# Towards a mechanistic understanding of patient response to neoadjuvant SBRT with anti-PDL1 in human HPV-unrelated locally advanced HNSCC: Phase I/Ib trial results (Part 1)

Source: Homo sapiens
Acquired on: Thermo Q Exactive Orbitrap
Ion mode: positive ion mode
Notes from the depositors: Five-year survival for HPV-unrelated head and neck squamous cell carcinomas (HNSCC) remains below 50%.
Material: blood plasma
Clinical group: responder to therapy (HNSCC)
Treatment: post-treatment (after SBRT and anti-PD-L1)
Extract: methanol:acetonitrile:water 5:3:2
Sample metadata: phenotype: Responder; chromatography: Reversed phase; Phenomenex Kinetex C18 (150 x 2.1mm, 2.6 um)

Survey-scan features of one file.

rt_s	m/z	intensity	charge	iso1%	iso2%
122	254.248	7.4e4	-	-	-
122	730.537	6.9e4	-	-	-
122	750.390	6.6e4	-	-	-
122	429.248	6.6e4	-	-	-
122	613.262	6.5e4	-	-	-
122	343.787	5.0e4	-	-	-
122	355.263	4.4e4	-	-	-
122	224.067	4.1e4	-	-	-
122	233.111	3.8e4	-	-	-
122	193.159	3.0e4	-	-	-
122	790.619	2.9e4	-	-	-
122	191.164	2.7e4	-	-	-
122	742.535	2.7e4	-	-	-
122	724.526	2.5e4	-	-	-
122	679.473	2.4e4	-	-	-
122	775.566	2.4e4	1	66	-
122	677.549	2.4e4	-	-	-
122	338.341	2.2e4	-	-	-
122	255.159	2.2e4	-	-	-
122	250.178	2.2e4	-	-	-
122	219.138	2.0e4	-	-	-
122	175.148	1.9e4	-	-	-
122	329.269	1.9e4	-	-	-
122	834.586	1.8e4	-	-	-
122	185.154	1.6e4	-	-	-
122	142.086	1.5e4	-	-	-
122	207.174	1.4e4	-	-	-
123	454.292	1.5e5	1	25	-
123	232.154	1.4e5	-	-	-
123	813.620	7.9e4	-	-	-
123	432.311	6.1e4	-	-	-
123	394.295	5.7e4	-	-	-
123	109.065	4.2e4	-	-	-
123	330.246	3.9e4	-	-	-
123	358.295	3.5e4	-	-	-
123	391.284	3.1e4	-	-	-
123	121.101	2.4e4	-	-	-
123	70.066	2.2e4	-	-	-
123	213.185	1.8e4	-	-	-
123	467.348	1.7e4	-	-	-
123	168.138	1.5e4	-	-	-
123	294.227	1.4e4	-	-	-
123	152.143	1.4e4	-	-	-
123	279.093	2.7e5	1	21	-
123	597.364	1.5e5	1	52	-
123	595.348	1.2e5	1	39	-
123	450.321	8.8e4	-	-	-
123	478.292	7.7e4	1	27	-
123	180.102	6.3e4	-	-	-
123	177.164	4.9e4	-	-	-
123	217.104	4.1e4	-	-	-
123	494.323	2.6e4	-	-	-
123	794.565	2.0e4	-	-	-
123	609.395	1.8e4	-	-	-
124	251.127	9.9e4	-	-	-
124	85.068	5.1e4	-	-	-
124	209.117	3.6e4	-	-	-
124	122.925	2.5e4	-	-	-
124	774.563	2.1e4	-	-	-
124	606.347	2.0e4	-	-	-
124	750.541	2.0e4	-	-	-
124	89.060	1.8e4	-	-	-
124	568.339	1.8e4	-	-	-
124	211.133	1.6e4	-	-	-
124	129.139	1.5e4	-	-	-
124	136.112	1.5e4	-	-	-
124	83.041	6.2e4	-	-	-
124	170.154	5.6e4	-	-	-
124	192.138	4.2e4	-	-	-
124	94.066	2.5e4	-	-	-
124	108.081	2.4e4	-	-	-
124	236.149	2.2e4	-	-	-
124	98.061	1.9e4	-	-	-
124	100.113	1.8e4	-	-	-
124	269.258	9.2e4	1	18	-
124	225.148	1.7e4	-	-	-
124	771.571	1.6e4	-	-	-
125	655.329	1.0e5	1	47	-
125	177.091	7.5e4	-	-	-
125	329.005	6.1e4	-	-	-
125	268.263	5.7e4	-	-	-
125	327.008	5.7e4	-	-	-
125	396.310	5.3e4	-	-	-
125	678.405	5.3e4	1	37	-
125	302.305	4.9e4	-	-	-
125	225.196	4.7e4	-	-	-
125	311.185	4.5e4	-	-	-
125	518.324	3.8e4	-	-	-
125	156.042	3.3e4	-	-	-
125	761.394	3.1e4	-	-	-
125	283.238	2.6e4	-	-	-
125	615.337	2.3e4	-	-	-
125	258.279	2.0e4	-	-	-
125	369.293	1.9e4	-	-	-
125	390.212	1.8e4	-	-	-
125	255.206	1.8e4	-	-	-
125	832.581	1.6e4	-	-	-
125	633.347	1.6e4	-	-	-
125	112.896	1.6e4	-	-	-
125	322.259	1.6e4	-	-	-
125	165.139	1.5e4	-	-	-
125	740.521	1.3e4	-	-	-
125	778.421	2.0e5	1	42	12
125	783.376	5.5e4	1	59	-
125	90.977	4.3e4	-	-	-
125	462.306	3.3e4	-	-	-
125	445.279	3.0e4	-	-	-
126	387.192	2.0e4	-	-	-
127	432.238	1.5e5	1	27	6
127	460.269	8.9e4	1	29	-
127	295.190	1.9e4	-	-	-
127	177.055	1.8e4	-	-	-
127	488.300	1.2e4	-	-	-
127	249.206	7.5e3	-	-	-
127	830.564	8.3e3	-	-	-
127	300.289	1.8e4	-	-	-
127	190.050	6.1e3	-	-	-
127	725.529	5.3e3	-	-	-
127	524.275	5.2e3	-	-	-
128	286.143	6.9e4	1	24	-
128	422.326	5.1e4	1	29	-
128	172.169	2.1e4	-	-	-
128	634.379	1.7e4	-	-	-
128	679.409	1.6e4	-	-	-
128	515.233	1.5e4	-	-	-
128	836.461	1.1e4	-	-	-
128	106.951	8.8e3	-	-	-
128	236.149	7.1e3	-	-	-
128	792.552	6.1e3	-	-	-
128	273.167	6.0e3	-	-	-
128	806.452	1.8e5	1	47	11
128	811.407	8.8e4	1	41	-
128	437.193	3.9e4	1	26	-
128	453.167	2.9e4	-	-	-
128	119.086	2.4e4	-	-	-
128	683.361	2.2e4	1	43	-
128	112.076	2.2e4	-	-	-
128	281.138	2.1e4	-	-	-
128	282.279	2.0e4	-	-	-
128	240.196	2.0e4	-	-	-
128	789.426	1.8e4	-	-	-
128	834.484	1.1e4	-	-	-
128	201.185	1.0e4	-	-	-
128	827.381	9.5e3	-	-	-
128	766.535	8.6e3	-	-	-
128	153.139	7.5e3	-	-	-
128	179.107	7.5e3	-	-	-
128	522.597	6.6e3	-	-	-
128	297.075	6.6e3	-	-	-
129	212.201	8.5e4	1	13	-
129	304.299	8.4e4	1	24	-
129	372.310	7.7e4	1	22	-
129	184.170	3.5e4	-	-	-
130	256.227	7.0e3	-	-	-
130	418.243	9.9e4	1	27	-
130	401.216	2.7e4	-	-	-
130	864.493	2.0e4	-	-	-
130	446.274	1.7e4	-	-	-
130	423.198	1.6e4	-	-	-
130	869.449	1.2e4	-	-	-
130	170.096	7.0e3	-	-	-
130	241.104	6.7e3	-	-	-
131	398.326	1.8e5	1	24	-
131	302.232	1.5e4	-	-	-
131	352.357	1.5e4	-	-	-
131	149.060	1.0e4	-	-	-
131	285.206	7.2e3	-	-	-
131	368.425	6.8e3	-	-	-
132	256.300	1.1e5	1	16	-
132	357.278	6.2e4	1	26	-
132	448.342	4.3e4	1	34	-
132	375.289	1.1e4	-	-	-
133	114.063	4.7e3	-	-	-
133	158.118	4.6e3	-	-	-
133	309.206	1.2e4	-	-	-
133	96.922	6.8e3	-	-	-
134	198.185	6.8e3	-	-	-
134	99.081	5.9e3	-	-	-
134	198.107	5.0e3	-	-	-
134	604.332	1.6e5	1	31	-
134	609.288	6.0e4	1	28	-
134	281.165	4.1e4	-	-	-
134	298.347	2.0e4	-	-	-
134	892.525	5.8e3	-	-	-
134	136.022	5.9e3	-	-	-
135	137.082	1.0e5	-	-	-
135	128.044	8.5e3	-	-	-
135	783.067	7.6e3	-	-	-
135	141.091	5.4e3	-	-	-
135	451.230	1.3e5	1	24	-
135	429.248	9.9e4	1	21	-
135	474.306	6.0e4	1	24	-
135	467.204	2.5e4	-	-	-
135	197.154	5.8e3	-	-	-
135	209.154	5.4e3	-	-	-
136	103.087	6.6e3	-	-	-
136	840.524	6.1e3	-	-	-
136	158.092	1.6e4	-	-	-
136	539.147	6.0e3	-	-	-
137	267.172	2.7e4	-	-	-
